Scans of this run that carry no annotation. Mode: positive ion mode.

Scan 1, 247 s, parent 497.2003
117.0736 81
163.0734 53
203.0841 58
259.0938 598
261.0497 58
261.1089 999
262.1179 95
353.1562 73
377.1569 172
399.1386 51
437.1851 150
495.2318 63
495.2796 71
497.2022 550

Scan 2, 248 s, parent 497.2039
259.0937 999
260.1003 98
261.1091 603
262.1112 70
377.1602 45
437.1797 59
438.1919 45
495.2050 42

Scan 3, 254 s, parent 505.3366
123.0840 83
135.1195 88
233.0792 173
251.1376 88
256.0434 105
261.1073 92
262.1107 103
280.0493 77
296.1525 79
471.2477 97
487.3663 75
503.2408 90
503.3000 88
505.3318 999

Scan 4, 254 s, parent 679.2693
333.1743 43
337.1039 580
338.1077 118
365.1373 999
366.1359 149

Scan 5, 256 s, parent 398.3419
398.3417 999

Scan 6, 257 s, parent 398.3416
398.3421 999

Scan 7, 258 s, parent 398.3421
397.2110 8
398.2313 10
398.3416 999

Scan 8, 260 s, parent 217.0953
83.0839 265
99.0842 324
105.0367 470
111.1140 205
135.0008 213
138.0910 205
145.9964 230
155.9832 188
163.0789 273
172.9540 418
181.0774 239
190.9601 230
197.0075 376
215.0222 999

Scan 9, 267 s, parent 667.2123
337.1039 450
338.1087 163
353.0996 999
354.1042 210

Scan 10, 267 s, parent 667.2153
337.1049 463
338.1065 90
353.0995 999
354.1009 213

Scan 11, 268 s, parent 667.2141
337.1052 575
338.1077 89
353.0996 999
354.1046 239
355.0995 43

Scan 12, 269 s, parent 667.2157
337.1036 455
338.1044 76
353.0995 999
354.1010 227
355.1030 41

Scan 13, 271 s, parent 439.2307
97.0974 78
99.9459 71
149.0584 82
231.0553 69
243.1301 126
246.9862 76
279.1265 80
351.0502 71
371.1575 69
373.1232 101
399.0781 80
437.2417 110
437.2911 158
439.2296 999

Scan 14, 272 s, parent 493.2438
249.1112 178
251.1117 113
305.1349 319
307.1438 104
337.1041 120
342.0926 101
353.1899 104
360.1555 107
378.1955 107
476.7247 101
490.2923 144
491.2733 126
491.3026 282
493.2412 999

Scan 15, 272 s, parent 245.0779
105.0260 73
121.0262 61
151.0074 102
153.0957 99
155.1015 61
184.9631 93
189.1210 79
192.0692 82
195.0408 64
198.2284 61
215.0889 93
222.0671 90
223.0755 76
245.0756 999

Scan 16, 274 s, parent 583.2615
149.0552 104
273.1228 126
278.1097 107
295.2345 104
297.1241 999
298.1207 246
327.2159 123
338.1096 147
525.2559 104
526.5023 96
535.7057 91
567.3236 96
580.3588 120
581.3505 152

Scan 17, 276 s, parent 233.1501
136.0777 100
143.1077 75
143.9937 88
187.9997 81
188.9928 81
189.1300 116
191.1703 85
202.1063 100
205.1223 85
209.0609 153
210.1878 207
219.0896 128
222.0943 75
233.1472 999

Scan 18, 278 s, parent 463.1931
97.0277 32
133.0674 35
187.1171 35
245.1747 38
253.1381 34
325.1082 33
347.1108 123
409.6891 32
417.0171 35
429.0886 35
443.1993 52
461.2569 37
461.2981 77
463.1951 999

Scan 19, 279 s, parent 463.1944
213.1573 34
248.1260 31
257.1666 31
293.1545 42
330.1715 34
347.1122 62
381.2044 32
419.0567 40
425.2252 35
447.3146 38
454.8046 60
461.2214 46
461.3002 42
463.1954 999

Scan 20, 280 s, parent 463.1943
167.1150 31
195.1404 47
221.9362 32
235.1706 34
334.0957 40
347.1065 100
367.2445 33
425.2603 48
442.3329 32
443.2681 48
444.2415 52
446.3015 48
461.2510 68
463.1941 999

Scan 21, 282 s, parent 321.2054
108.9834 63
131.0397 57
175.0825 59
191.0648 53
195.0571 51
243.0437 85
250.9261 55
254.9325 55
301.1474 55
304.2374 55
311.1490 61
319.1273 123
319.1854 170
321.2016 999

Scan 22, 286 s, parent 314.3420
105.0334 124
149.0600 999
150.0623 66
314.3432 359

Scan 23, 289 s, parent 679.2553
337.1060 517
338.1082 189
365.0980 91
365.1351 999
365.2350 52
366.1387 306
387.1519 48

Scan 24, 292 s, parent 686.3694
109.1004 55
151.1178 52
177.1135 50
293.2510 59
295.1148 65
331.2759 56
333.1738 72
338.1039 56
368.1051 52
405.2146 62
508.3016 50
524.2950 113
526.1434 60
686.3712 999

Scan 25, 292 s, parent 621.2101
84.0816 60
227.1329 51
295.2240 43
307.0945 999
308.0965 205
337.1035 321
337.2350 51
365.1273 47
595.3534 41

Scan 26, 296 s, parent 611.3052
197.0697 86
213.1073 136
267.1045 81
337.1020 94
338.1050 79
361.0281 75
365.1411 105
366.1388 75
423.2071 130
447.2331 117
515.1877 79
609.3013 98
609.3573 130
611.3121 999

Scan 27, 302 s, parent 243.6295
96.9716 165
161.1000 141
173.9881 136
183.0926 160
186.0001 136
187.1037 141
197.0456 155
200.0469 160
201.0918 141
206.1634 150
208.0979 155
223.0675 165
232.1235 999
241.1273 233

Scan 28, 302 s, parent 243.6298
85.1031 135
95.0448 124
117.0095 217
127.0054 129
145.1028 233
172.0924 150
188.1502 176
202.9995 186
203.1088 192
206.0834 166
231.1025 233
232.1249 999
233.1238 223
241.1289 186

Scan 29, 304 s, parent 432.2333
119.0855 999
120.0877 118
129.0524 126
133.0627 122
135.0789 674
201.1472 79
225.0545 73
279.1329 93
281.1411 209
336.1911 72
368.1492 89
415.2165 435
416.3182 102
432.2323 79

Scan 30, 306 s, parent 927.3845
181.0994 46
305.1912 107
365.2089 72
567.2593 67
627.2768 62
687.3027 84
747.3347 66
807.3348 114
867.3687 230
868.3602 136
869.3652 53
923.0120 302
924.0209 106
927.3788 999

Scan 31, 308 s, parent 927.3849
157.1029 49
247.1495 45
305.1953 55
306.1984 45
507.2322 71
678.9731 75
687.2993 117
807.3292 110
867.3647 246
868.3698 58
869.3754 72
923.0208 253
924.0178 105
927.3815 999

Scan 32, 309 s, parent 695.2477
337.1033 207
338.1045 70
381.1284 999
382.1299 248

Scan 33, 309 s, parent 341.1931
105.0338 159
146.0410 55
163.0726 759
164.0751 71
184.2016 62
186.2218 57
197.0110 48
197.1314 43
202.2100 55
259.0755 45
269.1502 86
285.1333 66
339.1133 212
341.1922 999

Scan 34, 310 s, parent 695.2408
335.2190 57
337.1052 387
337.2454 66
341.1945 68
351.2157 42
381.0903 66
381.1324 999
382.0741 48
382.1330 305

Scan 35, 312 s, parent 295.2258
81.0698 283
83.0857 210
93.0694 189
95.0847 375
111.0841 168
119.0860 152
127.1122 165
151.1122 215
171.1063 165
179.1419 338
180.1441 176
277.2174 999
278.2205 155
295.2294 582

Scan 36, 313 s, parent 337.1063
335.2180 137
337.1043 999

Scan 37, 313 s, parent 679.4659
337.1031 585
338.1049 123
365.1373 999
366.1373 163
679.4603 516

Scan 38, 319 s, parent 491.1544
105.0330 94
149.0594 199
179.0023 41
197.0123 55
215.0217 53
334.0963 999
335.0988 94
475.1064 83

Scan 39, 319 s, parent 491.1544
105.0330 87
149.0593 188
197.0121 53
215.0229 61
334.0963 999
335.0989 89
475.1063 68

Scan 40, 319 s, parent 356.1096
93.0693 48
105.0335 234
149.0586 999
175.1471 44
179.0010 41
195.1384 60
197.0129 96
215.0250 73
311.0784 135
337.2802 54
356.1092 457

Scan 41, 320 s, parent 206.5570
83.0585 84
105.0335 999
105.0708 42
106.0395 112
143.1322 57
150.9858 54
165.1147 86
168.9932 51
179.0000 104
195.0484 145
197.0107 253
198.0166 77
203.1165 45
204.0536 433

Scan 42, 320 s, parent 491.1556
105.0331 73
149.0590 192
197.0114 45
215.0222 63
334.0956 999
335.0996 118
371.0799 42
475.1053 85

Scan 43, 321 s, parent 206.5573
77.0388 124
105.0317 999
106.0387 77
142.0350 63
148.0829 89
150.9852 133
160.9921 58
165.1099 306
173.1230 147
195.0139 68
195.0482 254
195.1601 61
197.0117 322
204.0534 114

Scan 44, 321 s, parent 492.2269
105.0330 86
149.0592 204
197.0122 71
215.0230 52
334.0964 999
335.0995 119
475.1069 89

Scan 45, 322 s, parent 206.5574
105.0330 999
106.0350 78
160.9921 130
165.1122 121
178.9959 96
195.0492 161
195.1119 45
196.0623 50
197.0101 173
204.0554 87

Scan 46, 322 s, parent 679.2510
337.1040 502
338.1109 102
365.1369 999
366.1409 244

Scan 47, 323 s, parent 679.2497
337.1046 485
338.1136 77
365.1360 999
366.1405 260
677.4461 43

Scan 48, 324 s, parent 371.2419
101.0975 96
125.0982 178
127.1103 315
133.1086 91
149.0604 546
171.0807 91
188.0318 131
189.1090 257
196.1475 93
197.0147 120
227.1241 137
245.0690 123
351.2018 91
371.2455 999

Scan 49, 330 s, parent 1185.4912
135.0774 43
195.1174 39
227.1434 39
563.3216 36
885.3870 53
1005.4376 123
1006.4395 53
1065.4597 137
1066.4452 60
1067.4574 44
1125.4644 86
1126.4889 84
1127.4918 49
1185.4922 999

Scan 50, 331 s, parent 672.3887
117.0673 33
163.0755 57
192.0637 24
205.0737 55
220.0998 22
234.1116 32
337.1009 70
359.1534 30
365.1289 28
372.2976 27
373.2173 27
510.3210 87
511.3334 25
672.3881 999

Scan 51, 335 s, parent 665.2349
337.1043 505
338.1080 73
351.1196 999
352.1218 211

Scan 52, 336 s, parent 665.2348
337.1043 800
338.1070 144
351.1208 999
352.1227 186

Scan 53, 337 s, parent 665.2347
337.1041 962
338.1077 174
351.1194 999
352.1247 322

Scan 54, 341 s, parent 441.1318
121.1017 153
124.1203 109
137.0747 109
227.1008 122
242.1461 109
278.0852 184
286.0728 170
289.1112 119
303.1927 129
321.2384 112
341.2146 136
371.2172 119
395.0019 109
441.1266 999

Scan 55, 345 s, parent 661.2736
149.0620 63
320.2056 92
334.6598 60
337.1035 999
338.1117 233
343.2242 50
345.1716 105
346.1801 53
347.1569 683
348.1604 147
365.1365 99
450.2478 62
659.2191 75
659.4277 62

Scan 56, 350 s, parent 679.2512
337.1046 999
338.1084 189
365.1351 574
366.1396 116

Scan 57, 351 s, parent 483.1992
105.0376 78
189.1023 58
227.1296 52
233.0797 73
311.2579 69
313.2699 116
339.2888 166
340.2927 65
462.2890 51
467.3671 50
480.2094 61
481.2194 59
481.3224 78
483.1994 999

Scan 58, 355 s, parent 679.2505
337.1038 536
338.1084 84
365.1362 999
366.1385 166

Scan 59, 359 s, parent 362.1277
105.0329 257
163.0748 999
164.0787 163
362.1282 107

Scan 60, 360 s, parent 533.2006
105.0334 100
163.0742 165
301.1111 49
362.1282 999
363.1292 88
399.1123 77
503.1379 141
504.1405 42

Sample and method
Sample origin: Homo sapiens
MS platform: maXis
Material: feces
Data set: Danone fermentation study
